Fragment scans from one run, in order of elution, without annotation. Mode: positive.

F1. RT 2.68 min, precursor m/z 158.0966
- top (above 60% of base peak): 158.0968
- mid (5-25%): 115.9703 129.9859 144.0015
- low (below 5%): 58.0654 79.9490 84.9598 95.0494 102.0915 112.0872 114.9712 129.9582 130.9819 131.9820 144.9980 153.9860 156.0015

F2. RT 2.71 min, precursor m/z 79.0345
- top (above 60% of base peak): 63.9979
- high (25-60%): 61.0109
- mid (5-25%): 62.0187
- low (below 5%): 62.9902

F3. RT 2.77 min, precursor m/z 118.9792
- top (above 60% of base peak): 91.0544
- mid (5-25%): 90.9479 104.9636
- low (below 5%): 56.9425 72.9373 79.0543 102.9479 105.0035 117.0698

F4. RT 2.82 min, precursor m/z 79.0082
- top (above 60% of base peak): 63.9979
- high (25-60%): 61.0109
- mid (5-25%): 62.0187
- low (below 5%): 62.9901

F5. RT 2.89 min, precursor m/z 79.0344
- top (above 60% of base peak): 63.9979
- high (25-60%): 61.0108
- mid (5-25%): 62.0187
- low (below 5%): 62.9901

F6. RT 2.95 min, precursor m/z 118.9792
- top (above 60% of base peak): 91.0544
- mid (5-25%): 90.9480 104.9636 105.0035
- low (below 5%): 56.9425 72.9374 79.0544 102.9479 108.9586 117.0702

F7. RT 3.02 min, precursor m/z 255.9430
- top (above 60% of base peak): 214.2169
- high (25-60%): 111.1217 198.2024

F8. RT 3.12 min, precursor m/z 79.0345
- top (above 60% of base peak): 63.9979
- high (25-60%): 61.0109
- mid (5-25%): 62.0187
- low (below 5%): 62.9902

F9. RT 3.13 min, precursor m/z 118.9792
- top (above 60% of base peak): 91.0545
- mid (5-25%): 72.9374 90.9479 104.9636
- low (below 5%): 56.9425 79.0545 102.9480 105.0035 117.0701

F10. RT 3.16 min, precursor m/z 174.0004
- top (above 60% of base peak): 160.0137
- mid (5-25%): 116.9664 117.9664 130.9821 131.9535 131.9818 145.9973 159.0135 159.9850
- low (below 5%): 132.0811 144.9977 157.9971

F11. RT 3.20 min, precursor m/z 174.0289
- top (above 60% of base peak): 160.0137
- mid (5-25%): 116.9664 117.9663 130.9821 131.9535 131.9818 132.0810 145.9971 157.9980 159.0135 159.9850
- low (below 5%): 144.9977 174.0287

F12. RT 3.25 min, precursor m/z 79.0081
- top (above 60% of base peak): 63.9979
- high (25-60%): 61.0109
- mid (5-25%): 62.0187
- low (below 5%): 62.9901

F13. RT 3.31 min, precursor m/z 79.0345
- top (above 60% of base peak): 63.9979
- high (25-60%): 61.0109
- mid (5-25%): 62.0187
- low (below 5%): 62.9901

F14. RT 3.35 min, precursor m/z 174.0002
- top (above 60% of base peak): 160.0138
- mid (5-25%): 116.9664 117.9663 130.9821 131.9535 131.9817 132.0810 145.9970 159.0135 159.9850
- low (below 5%): 144.9977 157.9970

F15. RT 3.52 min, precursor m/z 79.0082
- top (above 60% of base peak): 63.9979
- high (25-60%): 61.0109
- mid (5-25%): 62.0187
- low (below 5%): 62.9901

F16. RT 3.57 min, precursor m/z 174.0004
- top (above 60% of base peak): 160.0137
- mid (5-25%): 116.9663 117.9663 130.9821 131.9534 131.9816 132.0809 145.9970 159.0135 159.9849
- low (below 5%): 144.9976 157.9969

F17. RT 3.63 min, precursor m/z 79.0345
- top (above 60% of base peak): 63.9979
- high (25-60%): 61.0109
- mid (5-25%): 62.0187
- low (below 5%): 62.9901

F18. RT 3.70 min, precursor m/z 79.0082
- top (above 60% of base peak): 63.9979
- high (25-60%): 61.0109
- mid (5-25%): 62.0187
- low (below 5%): 62.9901

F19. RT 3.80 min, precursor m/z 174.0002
- top (above 60% of base peak): 160.0138
- mid (5-25%): 116.9664 117.9663 130.9821 131.9536 131.9817 132.0811 145.9970 159.0134 159.9850
- low (below 5%): 144.9977 157.9971

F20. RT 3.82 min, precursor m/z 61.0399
- top (above 60% of base peak): 61.0399
- mid (5-25%): 61.0109 61.0287 61.0650 61.0844

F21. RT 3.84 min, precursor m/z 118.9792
- top (above 60% of base peak): 91.0544
- mid (5-25%): 72.9372 90.9479 104.9635
- low (below 5%): 56.9425 79.0544 102.9478 108.9586 117.0701

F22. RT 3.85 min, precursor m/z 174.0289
- top (above 60% of base peak): 160.0138
- mid (5-25%): 116.9664 117.9663 130.9821 131.9535 131.9817 132.0810 145.9971 159.0135 159.9850
- low (below 5%): 144.9978 157.9982 174.0288

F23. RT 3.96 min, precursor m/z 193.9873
- top (above 60% of base peak): 135.0442
- high (25-60%): 55.8925 58.0653 61.9308 88.8681 124.1121 136.0761 138.1275 139.1120 148.1123 149.0601 152.1073 166.1234 176.1078

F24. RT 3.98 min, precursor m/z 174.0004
- top (above 60% of base peak): 160.0139
- mid (5-25%): 116.9664 117.9663 130.9821 131.9535 131.9817 132.0811 145.9971 159.0135 159.9851
- low (below 5%): 144.9978 157.9968

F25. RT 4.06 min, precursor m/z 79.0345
- top (above 60% of base peak): 63.9979
- high (25-60%): 61.0109
- mid (5-25%): 62.0187
- low (below 5%): 62.9901

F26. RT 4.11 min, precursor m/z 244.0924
- top (above 60% of base peak): 181.0663
- high (25-60%): 198.0934
- mid (5-25%): 180.0634
- low (below 5%): 197.0899

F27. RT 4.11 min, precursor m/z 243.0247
- top (above 60% of base peak): 180.0632
- high (25-60%): 197.0898

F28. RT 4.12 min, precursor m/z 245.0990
- top (above 60% of base peak): 180.0633 182.0689
- high (25-60%): 181.0668 197.0900
- mid (5-25%): 198.0936 199.0959 245.1004

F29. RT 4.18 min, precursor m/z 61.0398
- top (above 60% of base peak): 61.0399
- mid (5-25%): 61.0109 61.0287 61.0650 61.0844

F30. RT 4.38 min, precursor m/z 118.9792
- top (above 60% of base peak): 91.0544
- mid (5-25%): 56.9425 72.9373 90.9479 104.9636
- low (below 5%): 79.0544 102.9479 105.0035 108.9585 117.0702

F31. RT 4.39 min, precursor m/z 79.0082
- top (above 60% of base peak): 63.9979
- high (25-60%): 61.0108
- mid (5-25%): 62.0187
- low (below 5%): 62.9901

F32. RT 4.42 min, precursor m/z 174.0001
- top (above 60% of base peak): 160.0139
- mid (5-25%): 116.9664 117.9663 130.9821 131.9535 131.9818 132.0810 145.9971 159.0135 159.9850
- low (below 5%): 144.9977 157.9970

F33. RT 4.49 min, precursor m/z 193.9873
- top (above 60% of base peak): 135.0443 136.0761 149.0599 166.1232
- high (25-60%): 148.1209 176.0719

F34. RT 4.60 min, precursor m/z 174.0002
- top (above 60% of base peak): 160.0138
- mid (5-25%): 116.9664 117.9663 130.9821 131.9535 131.9818 132.0809 145.9973 159.0134 159.9850
- low (below 5%): 144.9977 157.9968

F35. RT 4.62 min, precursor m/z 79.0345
- top (above 60% of base peak): 63.9979
- high (25-60%): 61.0109
- mid (5-25%): 62.0187
- low (below 5%): 62.9901

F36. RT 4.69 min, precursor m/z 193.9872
- top (above 60% of base peak): 135.0442 136.0759 166.1232 176.1073
- high (25-60%): 58.0654

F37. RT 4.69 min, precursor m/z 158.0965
- top (above 60% of base peak): 158.0968
- mid (5-25%): 115.9702 129.9859 144.0016 156.0016
- low (below 5%): 57.0702 58.0654 79.9490 88.0758 97.9597 102.0915 114.9710 128.9868 130.9572 130.9821 141.9861 143.9653 153.9856

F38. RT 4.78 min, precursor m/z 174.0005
- top (above 60% of base peak): 160.0138
- mid (5-25%): 116.9664 117.9663 130.9821 131.9535 131.9818 132.0810 145.9971 157.9971 159.0135 159.9850
- low (below 5%): 144.9977

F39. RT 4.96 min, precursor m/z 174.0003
- top (above 60% of base peak): 160.0138
- mid (5-25%): 116.9664 117.9664 130.9821 131.9535 131.9817 132.0810 145.9971 157.9971 159.0135 159.9850
- low (below 5%): 144.9977

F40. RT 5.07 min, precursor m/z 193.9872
- top (above 60% of base peak): 135.0443 166.1232
- high (25-60%): 136.0758 138.1282 149.0604 176.0706 179.8821

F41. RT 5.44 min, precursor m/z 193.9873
- top (above 60% of base peak): 135.0445 136.0761 138.1279 149.0601 166.1232
- high (25-60%): 119.1226 150.1012 162.0555

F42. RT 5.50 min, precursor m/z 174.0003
- top (above 60% of base peak): 160.0138
- mid (5-25%): 116.9664 117.9663 130.9820 131.9535 131.9817 132.0810 145.9972 157.9970 159.0134 159.9850
- low (below 5%): 144.9977

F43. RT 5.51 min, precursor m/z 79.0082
- top (above 60% of base peak): 63.9979
- high (25-60%): 61.0108
- mid (5-25%): 62.0186
- low (below 5%): 62.9901

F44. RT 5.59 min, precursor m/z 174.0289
- top (above 60% of base peak): 160.0138
- mid (5-25%): 116.9664 117.9664 130.9821 131.9536 131.9818 132.0810 145.9971 157.9971 159.0135 159.9850
- low (below 5%): 144.9977 174.0290

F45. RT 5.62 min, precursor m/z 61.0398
- top (above 60% of base peak): 61.0399
- high (25-60%): 61.0109
- mid (5-25%): 61.0287 61.0650 61.0844

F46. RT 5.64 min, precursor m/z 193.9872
- top (above 60% of base peak): 135.0443 166.1229
- high (25-60%): 107.9017 126.8899 149.0604 165.9876

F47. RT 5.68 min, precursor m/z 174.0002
- top (above 60% of base peak): 160.0137
- mid (5-25%): 116.9663 130.9820 131.9534 131.9817 145.9970 157.9969 159.0133 159.9848
- low (below 5%): 117.9662 132.0809 144.9977

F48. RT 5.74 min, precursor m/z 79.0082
- top (above 60% of base peak): 63.9979
- high (25-60%): 61.0108
- mid (5-25%): 62.0187
- low (below 5%): 62.9901

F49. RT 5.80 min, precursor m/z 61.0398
- top (above 60% of base peak): 61.0399
- mid (5-25%): 61.0109 61.0287 61.0651 61.0844

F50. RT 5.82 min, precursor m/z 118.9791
- top (above 60% of base peak): 91.0544
- mid (5-25%): 72.9372 90.9479 104.9636
- low (below 5%): 56.9425 79.0545 102.9480 105.0035 108.9586 117.0700

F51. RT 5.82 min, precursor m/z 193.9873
- top (above 60% of base peak): 135.0443 166.1231 179.9276
- high (25-60%): 55.9347 58.0508 69.0090 85.9622 126.9644 138.1282 146.1609 149.0601 165.9874

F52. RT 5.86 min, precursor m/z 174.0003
- top (above 60% of base peak): 160.0137
- mid (5-25%): 116.9663 117.9662 130.9820 131.9535 131.9817 132.0809 145.9971 159.0134 159.9849
- low (below 5%): 144.9977 157.9981

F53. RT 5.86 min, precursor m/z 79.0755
- top (above 60% of base peak): 63.9979
- high (25-60%): 61.0108
- mid (5-25%): 62.0187
- low (below 5%): 62.9901

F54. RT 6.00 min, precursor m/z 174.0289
- top (above 60% of base peak): 160.0138
- mid (5-25%): 116.9664 117.9663 130.9821 131.9535 131.9817 132.0810 145.9971 159.0135 159.9850
- low (below 5%): 144.9977 157.9971 174.0288

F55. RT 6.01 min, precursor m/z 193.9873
- top (above 60% of base peak): 58.0654 135.0443
- high (25-60%): 85.9249 108.0528 141.9578 149.0599 166.0869 166.1234

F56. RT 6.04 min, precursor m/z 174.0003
- top (above 60% of base peak): 160.0137
- mid (5-25%): 116.9664 117.9663 130.9821 131.9535 131.9817 145.9971 157.9969 159.0135 159.9850
- low (below 5%): 132.0810 144.9978

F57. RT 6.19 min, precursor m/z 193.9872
- top (above 60% of base peak): 135.0442
- high (25-60%): 54.9469 58.0655 95.0860 95.0964 97.1014 123.1101 136.0761 138.1284 149.0600 164.0313 166.1234

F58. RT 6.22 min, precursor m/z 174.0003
- top (above 60% of base peak): 160.0136
- mid (5-25%): 116.9663 117.9663 130.9821 131.9535 131.9817 132.0810 145.9971 159.0134 159.9849
- low (below 5%): 144.9977 157.9982

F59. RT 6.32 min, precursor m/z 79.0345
- top (above 60% of base peak): 63.9979
- high (25-60%): 61.0109
- mid (5-25%): 62.0187
- low (below 5%): 62.9901

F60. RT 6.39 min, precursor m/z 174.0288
- top (above 60% of base peak): 160.0137
- mid (5-25%): 116.9663 117.9662 130.9820 131.9534 131.9816 132.0809 145.9970 159.0134 159.9849
- low (below 5%): 144.9976 157.9968 174.0286

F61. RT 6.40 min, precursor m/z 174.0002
- top (above 60% of base peak): 160.0135
- mid (5-25%): 116.9663 117.9662 130.9820 131.9534 131.9816 132.0809 145.9970 157.9968 159.0133 159.9848
- low (below 5%): 144.9976

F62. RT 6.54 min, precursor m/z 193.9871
- top (above 60% of base peak): 135.0442 149.0600
- high (25-60%): 58.0654 97.0650 110.0306 124.0475 165.9872 166.1233

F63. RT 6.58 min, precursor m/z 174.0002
- top (above 60% of base peak): 160.0137
- mid (5-25%): 116.9663 117.9662 130.9820 131.9534 131.9817 132.0810 145.9971 159.0134 159.9849
- low (below 5%): 144.9977 157.9969

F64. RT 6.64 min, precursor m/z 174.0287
- top (above 60% of base peak): 160.0136
- mid (5-25%): 116.9663 117.9662 130.9820 131.9534 131.9816 132.0809 145.9970 159.0133 159.9848
- low (below 5%): 144.9976 157.9969 174.0286

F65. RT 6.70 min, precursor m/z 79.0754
- top (above 60% of base peak): 63.9979
- high (25-60%): 61.0108
- mid (5-25%): 62.0187
- low (below 5%): 62.9901

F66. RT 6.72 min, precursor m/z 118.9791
- top (above 60% of base peak): 91.0544
- mid (5-25%): 72.9372 90.9479 104.9636
- low (below 5%): 56.9425 79.0543 102.9479 108.9584 117.0701

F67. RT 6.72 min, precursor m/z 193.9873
- top (above 60% of base peak): 135.0443 166.1231
- high (25-60%): 58.0655 138.1285 147.9697 149.0600 152.1068 156.1852

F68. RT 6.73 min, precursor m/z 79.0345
- top (above 60% of base peak): 63.9979
- high (25-60%): 61.0108
- mid (5-25%): 62.0187
- low (below 5%): 62.9901

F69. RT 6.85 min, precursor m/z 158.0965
- top (above 60% of base peak): 158.0967
- mid (5-25%): 115.9702 129.9858 144.0015 156.0014
- low (below 5%): 58.0654 79.9490 88.0758 95.0495 102.0915 114.9709 125.9909 128.9865 130.9572 130.9820 140.1434 141.9859 153.9860

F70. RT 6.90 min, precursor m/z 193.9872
- top (above 60% of base peak): 135.0444
- high (25-60%): 136.0752 138.1281 149.0598 166.1227
- mid (5-25%): 83.0973 103.0728 109.0931 155.9337 176.1073

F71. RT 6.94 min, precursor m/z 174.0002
- top (above 60% of base peak): 160.0136
- mid (5-25%): 116.9664 117.9663 130.9821 131.9535 131.9817 132.0810 145.9971 159.0134 159.9849
- low (below 5%): 144.9977 157.9969

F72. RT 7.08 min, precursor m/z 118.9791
- top (above 60% of base peak): 91.0544
- mid (5-25%): 90.9479 104.9635
- low (below 5%): 56.9424 72.9373 102.9478 108.9586 109.0650 117.0700

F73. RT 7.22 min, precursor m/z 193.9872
- top (above 60% of base peak): 135.0445 193.9905
- high (25-60%): 58.0655 62.0574 67.0273 138.1280 152.1151 163.1232 172.8244 176.0706 182.0607

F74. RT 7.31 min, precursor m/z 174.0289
- top (above 60% of base peak): 160.0135
- mid (5-25%): 116.9664 117.9663 130.9821 131.9535 131.9817 132.0809 145.9969 159.0135 159.9849
- low (below 5%): 118.0654 144.9976 157.9971 159.1046 174.0289

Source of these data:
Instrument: Q Exactive HF
Setting: river, Luxembourg monitoring
Extract: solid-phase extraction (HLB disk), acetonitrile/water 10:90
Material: river surface water
Method: LC-HRMS Q Exactive HF, positive mode
Title: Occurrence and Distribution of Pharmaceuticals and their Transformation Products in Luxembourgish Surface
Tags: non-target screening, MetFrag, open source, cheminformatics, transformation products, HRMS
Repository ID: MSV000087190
